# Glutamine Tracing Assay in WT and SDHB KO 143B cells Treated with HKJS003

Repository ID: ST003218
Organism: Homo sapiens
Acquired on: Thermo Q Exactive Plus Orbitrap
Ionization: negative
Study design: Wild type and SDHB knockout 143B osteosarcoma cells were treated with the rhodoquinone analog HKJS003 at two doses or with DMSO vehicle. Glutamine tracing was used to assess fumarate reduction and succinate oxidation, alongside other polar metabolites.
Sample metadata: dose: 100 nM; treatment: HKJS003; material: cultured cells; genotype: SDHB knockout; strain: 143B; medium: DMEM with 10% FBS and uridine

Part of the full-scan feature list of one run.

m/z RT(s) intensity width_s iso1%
763.562 132 5.7e5 29 45
806.592 132 4.9e5 35 -
131.035 133 4.8e5 6 -
192.048 135 4.7e7 7 11
74.006 135 5.8e5 6 -
117.033 135 5.5e5 7 -
333.092 135 3.1e7 7 18
289.102 135 9.7e6 7 16
584.358 135 6.8e5 10 36
667.191 135 6.3e5 6 34
582.342 136 1.2e6 10 32
85.998 136 1.1e6 17 -
396.087 136 5.0e5 7 13
409.236 138 4.9e5 9 21
556.326 138 1.5e6 9 27
187.006 139 5.5e5 9 -
542.347 139 6.9e5 9 25
307.112 141 4.9e5 8 18
129.091 145 5.5e5 65 8
101.060 149 5.3e5 93 -
285.126 150 7.8e5 4 15
129.055 151 4.2e7 7 7
115.075 151 7.0e5 6 8
236.093 151 1.8e6 4 14
526.166 151 1.2e6 4 28
202.108 152 2.2e6 6 10
506.247 152 8.4e5 10 35
106.040 154 4.3e6 19 -
107.035 155 1.7e6 26 -
132.056 155 9.9e5 25 -
91.029 155 5.0e5 26 -
106.040 158 3.9e6 9 -
192.066 165 6.5e5 32 12
115.039 176 2.7e6 10 6
83.024 177 1.4e6 16 -
91.029 177 5.3e5 45 -
134.046 184 5.5e5 23 -
192.060 187 5.1e5 28 -
80.964 189 6.2e5 10 -
178.050 192 5.8e5 25 9
